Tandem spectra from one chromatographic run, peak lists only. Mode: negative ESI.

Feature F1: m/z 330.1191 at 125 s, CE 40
78.9581	149
128.0351	200
150.0174	272
150.0562	185
167.0442	157
181.0604	301
215.0781	999
215.1039	323
227.0279	294
300.9785	319

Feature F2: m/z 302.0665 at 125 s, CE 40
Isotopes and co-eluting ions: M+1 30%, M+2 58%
71.9277	259
153.0046	220
183.9970	271
215.9170	249
215.9596	999
242.0824	458

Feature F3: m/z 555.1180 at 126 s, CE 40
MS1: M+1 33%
87.0083	508
121.1296	128
213.0009	692
216.0483	513
216.0747	999
300.9769	213

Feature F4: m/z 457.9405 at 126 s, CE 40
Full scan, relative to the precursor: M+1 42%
77.0813	242
138.1152	233
184.1154	227
212.9870	332
213.9902	999
214.0289	865
214.0717	239
300.9809	485
392.2188	306
432.9675	298

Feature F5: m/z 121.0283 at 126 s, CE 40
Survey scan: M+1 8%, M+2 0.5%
51.2519	56
62.3972	101
70.7257	56
112.9481	62
121.0283	999

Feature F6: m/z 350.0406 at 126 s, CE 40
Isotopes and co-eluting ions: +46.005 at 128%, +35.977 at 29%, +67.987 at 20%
100.0027	134
128.0354	235
160.0081	275
167.0447	238
181.9904	394
199.0169	171
242.7553	139
300.9805	343
304.0583	422
350.0384	999

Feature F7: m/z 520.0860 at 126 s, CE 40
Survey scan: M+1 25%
111.0086	544
130.8651	190
158.9626	232
190.1258	178
191.0193	999
300.9720	368
301.0118	361

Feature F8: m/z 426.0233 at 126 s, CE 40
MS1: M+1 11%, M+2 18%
78.9576	999
96.9594	410
134.0475	460
143.0471	155
158.9264	606
301.0020	439
306.0779	357
323.9805	145
328.0535	288
426.0217	893

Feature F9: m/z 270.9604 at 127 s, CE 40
87.0076	344
128.0356	173
150.0180	141
166.9507	310
171.0778	146
184.9599	328
193.0586	999
215.7604	560
215.7863	195
270.9635	280

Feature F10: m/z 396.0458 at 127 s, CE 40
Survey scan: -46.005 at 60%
71.9916	168
114.0807	159
179.0452	181
210.1831	157
218.1933	355
218.2173	999
299.3350	161
300.9810	214
328.0607	300
350.0449	550

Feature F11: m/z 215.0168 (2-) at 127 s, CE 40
62.5400	321
87.0081	209
126.9128	418
128.0352	305
129.0197	371
147.0290	698
150.9899	248
168.9986	225
170.9040	464
301.0045	999

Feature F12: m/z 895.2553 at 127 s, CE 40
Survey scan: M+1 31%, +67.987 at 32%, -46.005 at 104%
218.2473	999
300.9770	177
310.1684	158
404.9652	150
511.2922	177

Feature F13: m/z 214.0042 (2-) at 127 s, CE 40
62.4023	437
87.0080	851
88.0116	717
103.9197	359
127.0009	465
152.0059	365
177.9035	431
294.6650	414
301.0034	999
401.2513	365

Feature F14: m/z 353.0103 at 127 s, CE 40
76.8999	263
87.0077	761
111.0080	526
139.0000	291
191.0206	283
215.1272	999
215.1663	396
249.0014	491
300.9911	400
353.0151	268

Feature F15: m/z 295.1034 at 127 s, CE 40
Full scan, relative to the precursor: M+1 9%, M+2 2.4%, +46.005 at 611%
59.0127	374
71.0127	168
85.0287	36
89.0232	263
101.0230	116
113.0242	103
119.0349	101
133.0508	41
244.0134	29
295.1034	999

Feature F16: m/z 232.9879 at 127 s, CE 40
96.9692	97
136.9415	59
145.0079	736
161.0038	59
188.9978	663
214.9147	78
216.7499	416
232.9880	999

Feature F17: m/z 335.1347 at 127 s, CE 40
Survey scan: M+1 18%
59.0130	183
155.0720	215
245.0549	156
300.9950	342
335.1354	999

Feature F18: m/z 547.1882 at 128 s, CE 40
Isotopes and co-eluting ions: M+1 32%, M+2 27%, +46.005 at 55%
78.0117	337
114.8847	260
151.0615	466
177.8864	373
220.2533	347
300.9883	680
474.9611	434
547.1959	999

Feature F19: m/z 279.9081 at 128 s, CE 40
53.9392	232
62.0008	214
64.9540	248
109.0031	242
115.1446	238
122.8944	999
160.1090	275
211.1869	290
213.9305	250

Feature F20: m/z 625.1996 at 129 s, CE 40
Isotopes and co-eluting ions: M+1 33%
50.9220	264
88.0965	290
179.0576	300
232.9326	280
268.8461	281
300.9716	999
393.8216	291
553.5108	310
559.3190	293

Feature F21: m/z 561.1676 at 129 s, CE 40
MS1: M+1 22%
58.9856	189
214.2726	999
300.9911	706
466.2569	171

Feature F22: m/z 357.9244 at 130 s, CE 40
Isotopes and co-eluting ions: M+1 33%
69.8911	244
77.1124	244
113.1084	244
128.0350	350
139.1422	253
161.9624	408
215.0591	999
215.0939	314
300.9926	467

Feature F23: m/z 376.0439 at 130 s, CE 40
65.0393	277
75.0337	297
276.0619	345
300.9929	999

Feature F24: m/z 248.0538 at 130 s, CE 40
96.9589	813
117.1325	137
128.0355	275
163.0399	190
180.0660	999
202.0512	181
219.9316	880
231.1406	158
248.0557	162

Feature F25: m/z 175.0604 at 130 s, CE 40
118.9650	307
146.9601	999

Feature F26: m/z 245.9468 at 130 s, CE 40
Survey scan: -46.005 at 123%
78.0185	443
104.8991	457
138.1128	556
217.2370	999

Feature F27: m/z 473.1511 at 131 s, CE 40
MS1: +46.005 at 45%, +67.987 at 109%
56.9577	183
119.0211	180
213.7892	186
213.8592	627
213.9015	999
213.9462	183
228.0303	204
300.9628	194
301.0077	331

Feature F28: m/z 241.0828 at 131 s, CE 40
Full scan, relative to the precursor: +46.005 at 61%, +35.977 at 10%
50.0347	173
68.0205	201
150.9157	382
159.0931	185
163.9519	195
173.0823	212
241.0834	999

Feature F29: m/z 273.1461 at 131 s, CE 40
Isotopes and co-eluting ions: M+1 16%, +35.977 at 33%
75.9504	265
87.0084	932
146.9655	376
163.9536	322
186.9584	999
204.9747	372
227.0668	312

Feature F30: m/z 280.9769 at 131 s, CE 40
86.9688	176
87.0076	999
126.9894	165
127.0016	474
148.9825	151
151.0007	190
176.9773	532
194.9905	224
213.0015	500
234.9836	241

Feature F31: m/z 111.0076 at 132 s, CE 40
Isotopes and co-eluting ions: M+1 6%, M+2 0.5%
59.4921	573
62.2631	555
67.0178	639
71.4323	580
72.9406	550
88.6649	473
89.7040	496
111.0085	999

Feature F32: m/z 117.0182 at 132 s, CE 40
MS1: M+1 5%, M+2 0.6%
62.3575	999
65.2381	748
67.1057	670
93.3781	763
97.3040	847
106.8803	916

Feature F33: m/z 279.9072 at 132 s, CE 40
59.9202	91
112.1351	78
122.8931	443
215.1207	999

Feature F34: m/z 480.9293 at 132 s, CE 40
55.0432	74
181.9102	80
215.0074	999
242.8367	93
250.9297	101
300.9911	250
443.1789	83
480.9361	122

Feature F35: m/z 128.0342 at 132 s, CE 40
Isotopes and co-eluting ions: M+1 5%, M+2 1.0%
56.6384	818
76.2249	802
82.0954	780
90.3729	814
96.4164	861
97.0497	999
110.4075	867

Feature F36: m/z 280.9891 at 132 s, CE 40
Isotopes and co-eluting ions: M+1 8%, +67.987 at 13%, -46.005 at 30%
87.0076	999
126.9892	158
127.0016	432
151.0001	178
176.9772	496
194.9903	209
213.0013	551
214.1403	325
234.9831	245
280.9889	431

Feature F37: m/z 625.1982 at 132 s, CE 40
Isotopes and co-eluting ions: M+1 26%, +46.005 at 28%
82.0578	151
96.9511	205
289.2200	189
300.9791	999

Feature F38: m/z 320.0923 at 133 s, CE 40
62.6095	359
107.7394	272
215.5917	456
215.6332	999
215.6664	604
221.5254	752
221.5469	482

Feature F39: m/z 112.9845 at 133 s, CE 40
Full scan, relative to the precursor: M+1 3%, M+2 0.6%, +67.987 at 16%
52.1643	738
68.6756	999
68.9953	946
76.9128	695
77.7262	754
79.0533	818
91.4820	890

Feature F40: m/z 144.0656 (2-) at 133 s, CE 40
62.4265	91
77.6393	57
78.4391	72
80.5876	56
81.1626	64
214.0443	999

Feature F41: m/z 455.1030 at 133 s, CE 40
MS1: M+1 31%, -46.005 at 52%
112.9853	383
124.1293	178
213.9574	208
213.9957	314
214.0330	999
214.0744	212
219.9553	200
300.9810	340

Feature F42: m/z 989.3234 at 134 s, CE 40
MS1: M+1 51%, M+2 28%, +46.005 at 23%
239.9263	288
254.0500	272
300.9653	392
301.0077	999
710.3190	523

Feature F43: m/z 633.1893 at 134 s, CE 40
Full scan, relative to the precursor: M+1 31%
112.9458	432
159.0744	489
288.1674	459
301.0012	999
405.7826	508

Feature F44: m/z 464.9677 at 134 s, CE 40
87.0081	129
111.0087	87
214.2376	999
234.9565	151
234.9848	72
256.9473	89
300.9719	174
301.0121	126
360.9539	316
464.9711	243

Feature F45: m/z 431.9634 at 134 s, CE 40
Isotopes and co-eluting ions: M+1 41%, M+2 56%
81.9989	212
99.9257	253
198.7922	206
214.2085	759
214.2496	999
275.9923	241
300.9886	539

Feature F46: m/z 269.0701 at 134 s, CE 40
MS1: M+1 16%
89.0056	189
101.0058	61
114.9510	50
131.0174	92
133.0502	51
149.0269	201
167.0374	543
200.9738	130
217.1541	263
269.0701	999

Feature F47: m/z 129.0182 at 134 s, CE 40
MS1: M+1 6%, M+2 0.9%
51.3596	796
53.9307	874
62.3918	999

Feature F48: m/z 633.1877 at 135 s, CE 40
57.9939	513
100.1309	479
144.9790	488
272.2201	521
300.9742	999
301.0093	823
361.7653	491
633.1920	538

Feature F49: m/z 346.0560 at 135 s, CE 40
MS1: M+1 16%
78.9578	767
96.9694	203
134.0466	104
214.1404	999
280.0342	65
301.0078	198
346.0556	512

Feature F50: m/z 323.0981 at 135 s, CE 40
59.0129	298
78.9585	999
87.0083	903
96.9692	649
300.9930	824
323.1005	505

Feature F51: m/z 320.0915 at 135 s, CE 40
63.9236	693
102.0806	483
128.0347	569
300.9888	999

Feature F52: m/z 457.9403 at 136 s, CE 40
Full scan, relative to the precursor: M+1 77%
77.1031	175
103.9200	247
159.0878	187
168.9972	271
212.9854	928
216.0507	722
216.0778	999
224.1938	205
300.9973	469
323.9597	497

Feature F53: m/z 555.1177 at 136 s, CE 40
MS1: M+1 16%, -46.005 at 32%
87.0083	745
127.0011	259
173.9322	213
176.9858	199
213.0029	999
247.0142	215
300.9862	319

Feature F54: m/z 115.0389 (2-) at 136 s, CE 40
56.7833	363
62.4626	999
67.1098	489
123.9159	444
129.2535	402
131.5543	396
150.2979	425
199.4354	460
218.9987	603

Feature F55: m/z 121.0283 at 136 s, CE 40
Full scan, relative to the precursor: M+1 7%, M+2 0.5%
62.3809	53
62.3844	70
66.1064	50
95.9729	54
121.0285	999

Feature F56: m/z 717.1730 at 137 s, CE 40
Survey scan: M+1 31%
151.9533	60
158.9746	65
161.7987	78
214.0189	98
214.0431	999
300.9908	308
495.3049	83
649.5516	71

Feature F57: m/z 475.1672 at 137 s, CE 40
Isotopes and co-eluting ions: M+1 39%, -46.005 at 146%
76.0822	156
90.1281	166
213.8302	221
213.8719	999
213.9084	377
213.9469	250
285.7447	179
301.0045	283
429.1674	206
472.1440	173

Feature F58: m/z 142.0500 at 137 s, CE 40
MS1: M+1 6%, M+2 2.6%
58.0309	721
62.3711	711
62.3894	999
78.2282	605
112.4597	834
118.3937	655

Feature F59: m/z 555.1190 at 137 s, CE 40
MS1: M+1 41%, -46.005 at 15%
87.0081	195
130.9151	91
213.0045	270
214.2593	999
258.9312	107
300.9725	261
301.0131	151

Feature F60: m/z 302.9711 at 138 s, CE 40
111.0083	666
148.9828	594
158.9391	421
191.0212	999
215.9311	876
215.9708	478
234.9863	826
258.9849	320
283.9027	316
301.0099	325

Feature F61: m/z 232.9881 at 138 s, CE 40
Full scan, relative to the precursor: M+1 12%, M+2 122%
96.9693	58
145.0079	841
161.0042	81
164.9274	55
188.9468	64
188.9980	734
214.9159	96
214.9803	69
217.7612	142
232.9877	999

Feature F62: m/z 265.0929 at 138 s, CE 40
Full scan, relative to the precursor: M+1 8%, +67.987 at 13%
59.0131	527
71.0130	309
89.0235	453
103.0400	171
119.0349	181
150.9493	218
152.8955	340
160.9326	206
178.9442	310
265.0936	999

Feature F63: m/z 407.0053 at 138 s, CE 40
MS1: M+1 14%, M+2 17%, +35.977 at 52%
193.0258	339
198.9860	507
217.1546	999
217.1802	338
232.9912	351
300.9941	383
302.9963	282

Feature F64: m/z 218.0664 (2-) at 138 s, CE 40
51.2557	199
52.1128	204
62.4899	396
88.0399	260
104.1551	208
118.6863	222
158.8288	224
218.0678	364
300.9630	449
301.0049	999

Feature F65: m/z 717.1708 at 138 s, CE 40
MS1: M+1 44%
67.0636	162
93.1315	151
217.8182	999
300.9830	285
313.8191	172
631.3964	200

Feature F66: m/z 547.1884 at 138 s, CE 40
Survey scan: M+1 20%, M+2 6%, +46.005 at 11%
71.0133	87
85.0286	104
89.0238	116
113.0239	91
131.0349	117
145.8937	106
151.0617	311
301.0011	174
352.1254	92
547.1880	999

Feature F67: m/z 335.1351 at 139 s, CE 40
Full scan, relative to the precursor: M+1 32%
59.0130	725
107.0749	504
122.0670	486
177.0212	555
249.9847	557
270.1918	614
293.9100	551
300.9995	999

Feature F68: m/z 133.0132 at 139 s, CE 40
56.5250	539
62.3918	999
65.0805	487
72.2243	496
86.3627	652
96.2429	577
108.0483	633
114.2134	592
116.2051	613

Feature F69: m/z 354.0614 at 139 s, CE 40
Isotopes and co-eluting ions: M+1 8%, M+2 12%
80.9644	227
123.8312	141
128.0352	178
143.0464	231
196.0688	136
216.2542	987
225.0193	137
300.9764	267
301.0106	166
354.0620	999

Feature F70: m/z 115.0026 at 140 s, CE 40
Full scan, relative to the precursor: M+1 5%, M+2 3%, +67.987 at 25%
55.7093	779
66.8142	811
75.4939	999
77.1175	770

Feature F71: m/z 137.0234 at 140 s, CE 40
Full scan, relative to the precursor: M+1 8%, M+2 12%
51.0326	796
71.9255	720
75.0549	999
90.0572	717

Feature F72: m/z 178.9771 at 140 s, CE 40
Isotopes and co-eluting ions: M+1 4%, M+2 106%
59.0126	90
71.0132	48
89.0239	49
90.9970	434
92.9952	50
122.9592	56
134.9870	999
150.9532	128
161.0470	43
178.9774	365

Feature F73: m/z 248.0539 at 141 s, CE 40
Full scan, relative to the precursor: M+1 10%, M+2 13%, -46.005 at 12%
96.9588	696
119.0493	93
128.0356	218
163.0407	176
180.0659	999
186.0534	85
201.9594	95
202.0506	222
215.9749	650
248.0556	142

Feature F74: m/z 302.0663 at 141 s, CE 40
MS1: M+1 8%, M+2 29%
62.3545	291
123.1967	253
141.4625	267
179.0800	222
220.7421	999

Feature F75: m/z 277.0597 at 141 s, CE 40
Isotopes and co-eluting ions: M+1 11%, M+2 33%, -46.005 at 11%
53.9161	250
217.0958	923
217.1223	999
260.9241	275

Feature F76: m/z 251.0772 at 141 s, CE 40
59.0130	622
89.0240	357
111.0084	710
115.0034	999
136.9857	370
160.9829	350
182.9920	654
183.0277	800
191.0212	946
251.0793	772

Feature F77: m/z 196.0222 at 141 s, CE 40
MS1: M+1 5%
128.0342	999
160.8414	86
168.0155	20

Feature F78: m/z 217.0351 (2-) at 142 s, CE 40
83.0496	387
96.9589	698
111.0448	381
127.0391	832
128.9629	521
155.0339	999
172.9531	757
199.0245	816
217.0358	338
220.0425	535

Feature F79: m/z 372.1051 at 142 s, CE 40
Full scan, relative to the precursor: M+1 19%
110.9192	128
128.0343	999
177.9122	119
214.2679	259
249.0659	135
301.0048	341

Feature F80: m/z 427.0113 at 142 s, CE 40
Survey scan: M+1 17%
87.0086	415
111.0090	999
144.0464	286
152.0157	272
191.0218	973
214.2514	691
214.2590	507
301.0060	352

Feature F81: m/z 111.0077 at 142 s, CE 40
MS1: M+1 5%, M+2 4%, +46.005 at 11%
62.4624	999
63.4876	433
95.3683	512
98.8823	500
104.6627	450

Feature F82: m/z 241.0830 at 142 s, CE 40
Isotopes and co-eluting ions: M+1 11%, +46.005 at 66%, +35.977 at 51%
85.0288	270
115.0037	229
150.8854	199
150.9161	582
151.0509	204
173.0819	301
184.9151	196
241.0830	999

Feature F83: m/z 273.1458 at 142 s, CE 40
56.9627	214
63.9198	197
87.0081	222
133.0135	292
136.9846	999
159.1815	195
168.9469	236
204.9751	720
227.0702	211
244.9520	213

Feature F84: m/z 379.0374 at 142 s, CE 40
52.9094	100
56.9627	102
130.0349	107
173.8151	108
174.9567	190
196.0285	105
216.8775	999
300.9998	240
333.0333	136
341.1120	201

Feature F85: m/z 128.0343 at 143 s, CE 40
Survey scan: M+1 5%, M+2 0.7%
50.0443	999
59.1433	765
62.6928	893
73.3933	810
114.6287	792

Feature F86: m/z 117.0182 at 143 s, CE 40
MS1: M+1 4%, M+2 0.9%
95.1113	999

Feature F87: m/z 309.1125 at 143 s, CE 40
59.0129	365
146.0810	999
217.1216	435
300.9696	346
301.0051	478

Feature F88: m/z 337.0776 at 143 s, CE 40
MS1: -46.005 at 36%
152.9435	252
198.8079	232
300.9702	366
310.1681	243
337.0818	999

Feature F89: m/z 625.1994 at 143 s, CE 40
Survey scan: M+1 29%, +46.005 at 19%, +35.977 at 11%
195.0215	246
295.9182	257
300.9729	999
301.0148	563
356.7786	321
594.1243	300

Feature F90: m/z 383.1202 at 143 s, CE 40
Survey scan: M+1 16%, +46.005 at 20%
52.9814	197
113.0246	257
139.1757	188
168.2108	194
185.1809	241
301.0082	441
383.1221	999

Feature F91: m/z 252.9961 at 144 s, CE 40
71.0131	408
115.0026	999
133.0137	284
164.9678	373

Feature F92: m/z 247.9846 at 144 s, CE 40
72.0083	101
96.9589	734
119.0500	169
128.0353	318
161.1987	87
163.0410	216
180.0658	999
201.9615	149
202.0500	211
217.1881	117

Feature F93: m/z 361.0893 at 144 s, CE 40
78.9790	259
117.0189	476
128.0002	228
198.8711	258
220.2499	556
220.2763	999
239.0098	268
286.7065	268
300.9747	312
334.3679	329

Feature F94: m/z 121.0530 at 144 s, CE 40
51.8735	531
54.5208	586
62.4003	999
99.4905	619
100.1767	618
112.0192	640

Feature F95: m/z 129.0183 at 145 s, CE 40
50.3265	634
57.8159	619
62.3913	999
88.6112	680
112.6709	650
119.3953	733

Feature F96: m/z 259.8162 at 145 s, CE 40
69.0293	115
128.0355	130
130.0872	144
180.0670	217
199.0085	157
214.0061	235
221.8423	999
223.8404	589

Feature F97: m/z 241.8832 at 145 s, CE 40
78.9586	999
91.0260	224
103.9200	456
168.0171	291
196.0106	397
197.9883	373
241.8863	399

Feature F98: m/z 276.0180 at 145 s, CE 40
56.6787	125
62.3757	139
181.8979	149
186.0240	415
217.4498	999

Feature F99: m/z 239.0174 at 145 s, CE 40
102.9563	215
151.0431	246
158.8162	146
195.0291	195
209.2240	153
210.8969	404
217.9915	999
239.0190	281

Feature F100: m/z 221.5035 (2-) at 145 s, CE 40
59.0131	129
62.4049	104
71.0130	116
92.9953	95
174.9204	221
192.9290	373
202.9151	119
206.0237	145
214.9689	999
300.9996	254

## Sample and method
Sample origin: Triticum aestivum
Mass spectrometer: Thermo Q Exactive HF-X Orbitrap
Study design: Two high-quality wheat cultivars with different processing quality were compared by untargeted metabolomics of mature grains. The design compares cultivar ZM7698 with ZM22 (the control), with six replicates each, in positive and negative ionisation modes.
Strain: Zhengmai 7698
Material: grain
Extract: 80% methanol
Method: negative polarity, C18
This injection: sample source: wheat grains
Study: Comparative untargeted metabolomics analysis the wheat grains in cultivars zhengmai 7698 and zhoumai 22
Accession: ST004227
